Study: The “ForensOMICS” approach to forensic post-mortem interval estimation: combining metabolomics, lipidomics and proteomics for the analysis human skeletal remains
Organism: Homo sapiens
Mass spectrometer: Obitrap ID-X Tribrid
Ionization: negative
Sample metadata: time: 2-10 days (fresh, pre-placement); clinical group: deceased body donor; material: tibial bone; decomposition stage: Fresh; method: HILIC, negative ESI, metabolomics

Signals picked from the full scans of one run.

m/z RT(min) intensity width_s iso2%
796.560 8.25 3.2e4 5 -
1095.571 8.25 3.2e4 4 -
773.567 8.25 3.1e4 3 -
1034.603 8.25 2.9e4 3 -
832.649 8.25 1.0e5 5 -
861.667 8.25 3.7e4 6 -
815.637 8.27 1.1e5 8 -
795.557 8.27 6.4e4 5 -
622.539 8.27 6.1e4 6 -
887.599 8.27 4.8e4 4 -
893.667 8.27 3.8e4 6 -
1071.730 8.27 3.6e4 17 -
531.371 8.28 6.0e4 31 -
901.637 8.28 5.1e4 23 -
1069.557 8.28 3.7e4 4 -
793.597 8.29 1.4e5 6 -
821.612 8.29 1.3e5 12 -
835.589 8.29 1.2e5 5 -
933.582 8.29 9.5e4 6 -
799.583 8.29 9.0e4 5 44
893.563 8.29 7.8e4 5 -
1007.587 8.29 7.4e4 6 -
1001.569 8.29 6.7e4 5 -
843.593 8.29 5.7e4 6 -
968.574 8.29 4.6e4 5 -
744.603 8.29 4.1e4 5 -
929.571 8.29 3.4e4 5 -
899.580 8.30 1.2e5 5 -
861.582 8.30 7.1e4 5 -
821.570 8.30 6.7e4 6 -
948.660 8.30 3.4e4 3 -
1075.576 8.30 3.3e4 5 -
1038.723 8.31 3.1e4 13 -
375.255 8.31 2.9e4 7 -
743.601 8.32 9.1e4 5 -
1127.604 8.32 6.3e4 6 -
1063.741 8.32 4.3e4 4 -
598.538 8.32 2.9e4 3 -
572.341 8.32 2.9e4 12 -
530.368 8.33 1.4e5 31 -
416.282 8.33 8.5e4 49 -
519.388 8.33 8.4e4 71 -
592.528 8.33 8.3e4 3 -
733.438 8.33 7.4e4 50 -
981.600 8.33 6.9e4 5 41
739.534 8.33 4.4e4 30 -
469.127 8.33 3.3e4 34 -
601.376 8.33 3.2e4 27 -
1055.738 8.33 3.1e4 10 -
973.666 8.33 3.0e4 10 -
823.662 8.33 2.9e4 5 -
1059.617 8.34 1.4e5 7 19
913.611 8.34 1.3e5 9 42
1053.599 8.34 1.1e5 6 -
644.379 8.34 6.7e4 24 -
929.704 8.34 4.6e4 10 -
1074.749 8.34 3.9e4 7 -
740.601 8.34 3.8e4 11 -
1049.588 8.34 3.4e4 7 -
969.635 8.34 3.0e4 3 -
757.461 8.34 2.9e4 5 -
791.405 8.34 2.9e4 42 -
792.631 8.35 1.1e5 5 -
907.621 8.35 6.5e4 5 -
1121.587 8.35 5.7e4 5 -
903.653 8.35 4.8e4 32 -
700.443 8.35 3.9e4 48 -
781.576 8.35 3.7e4 9 -
1189.573 8.36 3.6e4 4 -
807.427 8.36 3.1e4 17 -
769.616 8.37 1.0e5 6 -
787.605 8.37 3.7e4 6 -
495.360 8.37 3.3e4 30 -
987.565 8.37 2.9e4 5 -
819.612 8.38 1.4e5 6 -
959.597 8.38 1.1e5 5 19
488.321 8.38 4.1e4 28 -
1071.730 8.38 3.2e4 4 -
783.596 8.39 1.3e5 5 -
917.706 8.39 9.5e4 5 -
1033.602 8.39 8.3e4 6 -
887.598 8.39 6.7e4 6 -
1027.585 8.39 6.4e4 6 -
1101.589 8.39 3.9e4 5 -
955.584 8.39 3.8e4 6 -
770.619 8.40 5.0e4 9 -
868.647 8.40 4.2e4 4 -
1010.750 8.40 3.4e4 9 -
1095.572 8.40 3.3e4 6 -
655.494 8.41 8.4e4 6 -
805.579 8.41 6.8e4 6 -
802.584 8.41 4.7e4 20 -
881.669 8.41 4.4e4 14 -
844.412 8.42 3.0e4 12 -
744.552 8.43 6.1e4 5 -
801.581 8.43 3.6e4 6 -
881.628 8.43 3.0e4 7 -
899.580 8.44 9.7e4 6 -
961.550 8.44 4.1e4 4 -
1062.742 8.44 4.0e4 13 -
